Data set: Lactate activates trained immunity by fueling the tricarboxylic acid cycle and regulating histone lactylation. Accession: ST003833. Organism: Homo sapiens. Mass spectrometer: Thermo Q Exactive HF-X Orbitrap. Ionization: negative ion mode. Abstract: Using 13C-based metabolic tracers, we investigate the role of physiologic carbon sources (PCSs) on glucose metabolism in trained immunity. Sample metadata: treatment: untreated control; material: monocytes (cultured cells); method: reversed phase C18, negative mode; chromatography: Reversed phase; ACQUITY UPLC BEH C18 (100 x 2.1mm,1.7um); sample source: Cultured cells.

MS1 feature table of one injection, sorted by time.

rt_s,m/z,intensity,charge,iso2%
240,542.1822,3.4e3,-,-
240,607.0393,2.9e3,-,-
240,623.0134,2.5e3,-,-
240,585.0575,2.4e3,-,-
241,545.0673,4.0e3,1,-
241,629.0222,2.1e3,-,-
241,544.9941,1.8e3,-,-
241,392.1395,2.1e3,1,-
244,437.0878,9.9e3,1,-
244,640.8142,2.8e3,-,-
244,432.0645,5.7e3,-,-
245,641.3158,1.8e3,-,-
246,427.2195,6.7e3,1,-
246,489.2035,2.3e3,-,-
246,557.2839,2.1e3,-,-
246,416.1951,2.4e3,-,-
249,426.1545,2.7e3,-,-
250,448.1770,1.0e4,1,-
253,452.1701,6.2e3,-,-
255,476.8120,1.9e3,-,-
257,444.1823,6.2e3,2,-
257,443.2522,5.6e3,1,-
257,593.1534,2.3e3,-,-
257,471.1582,2.2e3,-,-
257,442.1049,1.8e3,-,-
258,445.0788,2.1e3,-,-
259,461.2086,6.2e3,1,-
259,471.2457,5.2e3,1,-
260,582.0850,2.9e3,-,-
260,514.0961,2.3e3,-,-
260,550.1458,2.3e3,-,-
261,482.1590,8.1e3,1,-
261,396.0080,6.9e3,1,-
261,601.1595,5.8e3,-,-
261,431.2344,5.5e3,-,-
261,478.0343,3.8e3,-,-
261,394.1009,2.1e3,-,-
261,463.9957,2.0e3,-,-
261,418.1886,2.4e3,2,-
262,390.1714,2.3e3,-,-
263,599.2881,1.8e3,2,-
265,437.1722,6.2e3,-,-
265,410.1532,3.5e3,-,-
266,443.1193,1.2e4,1,-
266,455.2309,3.1e3,1,-
266,620.8109,2.5e3,2,-
266,506.1150,2.5e3,-,-
267,492.2014,4.5e3,1,-
268,527.2390,2.5e3,2,-
269,454.1858,8.4e3,1,-
269,424.0942,2.9e3,-,-
269,633.2067,6.3e3,1,-
271,450.1542,3.4e3,1,-
272,497.1439,1.9e3,-,-
273,515.2716,2.6e3,-,-
273,441.2140,2.1e3,-,-
274,517.7508,2.2e3,-,-
274,497.0385,1.4e4,1,-
274,479.1054,1.2e4,1,-
274,511.1065,1.1e4,1,-
274,473.1088,7.0e3,-,-
274,487.1149,6.4e3,-,-
274,543.0435,5.2e3,1,-
274,565.0272,4.5e3,1,-
274,595.0593,3.6e3,-,-
274,478.1090,3.4e3,-,-
274,533.0152,3.4e3,-,-
274,489.1124,3.1e3,1,-
274,489.1245,2.8e3,-,-
274,626.9985,2.8e3,-,-
274,527.0807,2.6e3,-,-
274,505.0896,2.6e3,-,-
274,605.0155,2.5e3,-,-
274,512.0408,2.4e3,-,-
274,401.1284,2.4e3,-,-
274,473.0991,2.3e3,-,-
274,503.0440,2.3e3,-,-
274,573.0783,2.3e3,-,-
274,511.0945,2.2e3,-,-
274,642.9714,2.2e3,-,-
274,559.0105,2.1e3,-,-
274,459.0842,2.1e3,-,-
274,391.0645,2.0e3,-,-
274,542.1007,1.9e3,-,-
274,492.0467,1.9e3,-,-
275,443.1192,7.5e3,1,-
275,465.0278,6.7e3,1,28
275,502.0122,5.3e3,1,61
275,412.1058,4.7e3,-,-
275,473.1493,2.8e3,-,-
275,461.0409,2.7e3,-,-
275,459.0930,2.2e3,-,-
275,455.0580,1.8e3,-,-
275,549.1699,1.5e4,1,-
275,611.0343,4.5e3,-,-
275,633.0157,2.6e3,-,-
275,501.0774,2.3e3,-,-
275,571.1533,2.3e3,-,-
275,579.0956,2.1e3,-,-
275,620.9894,2.1e3,-,-
276,445.2135,3.1e3,-,-
278,401.2414,2.6e3,-,-
278,451.0811,2.0e3,-,-
279,436.1119,4.5e3,-,-
280,409.0929,7.1e3,1,-
280,638.7927,2.2e3,-,-
280,400.1999,2.0e3,-,-
282,640.2350,2.0e3,2,-
283,417.1202,3.1e3,-,-
283,548.1302,2.3e3,-,-
283,475.1751,1.9e3,-,-
284,480.1431,8.6e3,1,-
284,542.1133,1.9e3,-,-
284,512.0805,1.9e3,-,-
284,428.8673,2.2e3,-,-
287,420.1821,3.9e3,-,-
288,470.1362,2.9e3,-,-
288,527.2845,2.1e3,-,-
289,425.2191,4.2e3,-,-
290,392.1658,3.7e3,-,-
291,424.1558,3.7e3,-,-
291,466.1859,1.9e3,-,-
293,437.1828,3.0e3,-,-
293,635.2956,2.4e3,2,-
294,636.3032,3.9e3,-,-
299,394.1201,5.2e3,1,-
299,484.1745,3.2e3,-,-
300,457.1646,2.2e3,-,-
300,586.7937,2.0e3,2,-
301,463.1963,5.4e3,-,-
301,391.2097,1.9e3,-,-
301,572.3324,3.3e3,-,-
303,423.2035,6.6e3,-,-
303,417.2155,2.4e3,-,-
304,616.3350,5.7e3,1,-
304,570.8020,1.8e3,-,-
304,397.2468,2.3e3,-,-
305,494.0951,8.0e3,1,-
305,432.1821,4.0e3,-,-
305,467.0762,1.0e4,1,32
305,477.1049,5.9e3,1,-
305,490.1876,2.5e3,-,-
305,431.0995,2.5e3,-,-
307,405.9137,1.9e3,-,-
310,622.2673,1.8e3,-,-
310,456.2017,1.8e3,-,-
311,481.2351,3.9e3,-,-
312,392.1969,1.8e4,1,30
312,558.2516,9.6e3,1,-
312,424.2075,7.8e3,1,-
312,446.1895,2.6e3,-,-
312,482.0929,2.0e3,-,-
312,638.2540,1.9e3,-,-
312,441.1978,1.8e3,-,-
312,468.2031,4.1e3,-,-
312,400.1446,2.2e3,-,-
313,620.2516,2.5e3,-,-
314,432.2361,2.7e3,-,-
314,569.3439,7.8e3,1,-
315,512.3213,1.9e3,-,-
315,421.1879,3.6e3,-,-
316,411.1090,2.4e3,-,-
316,408.8241,2.4e3,-,-
316,514.3256,8.6e3,1,-
317,487.3068,6.4e3,1,31
317,631.8056,1.8e3,-,-
318,469.2090,3.5e3,-,-
319,404.1057,3.9e3,-,-
319,460.1765,3.9e3,-,-
319,406.0227,2.3e3,-,-
319,631.3134,2.1e3,-,-
323,427.2349,3.1e3,-,-
324,459.1803,3.8e3,-,-
325,482.1591,4.7e3,1,-
325,486.1993,4.0e3,-,-
325,414.8292,2.2e3,-,-
325,518.2185,3.0e3,-,-
325,454.1641,3.9e3,-,-
327,458.2341,4.5e3,-,-
329,397.1890,2.4e3,-,-
329,395.1834,2.4e3,-,-
329,567.3537,3.8e3,1,-
331,404.1396,2.7e3,-,-
331,392.8519,2.0e3,-,-
333,508.2233,1.9e3,-,-
333,484.1837,2.3e3,-,-
333,645.1626,2.4e3,-,-
333,553.7453,1.8e3,-,-
334,609.1846,1.4e4,1,-
334,428.8675,2.2e3,-,-
334,428.1508,5.6e3,-,-
334,439.1986,2.6e3,-,-
336,500.7244,1.2e4,2,-
336,434.1977,4.5e3,1,-
336,466.1860,1.8e3,-,-
338,452.2335,2.2e3,-,-
338,456.8624,2.8e3,-,-
340,516.2029,3.2e3,-,-
340,484.8105,2.9e3,-,-
340,405.2254,2.3e3,-,-
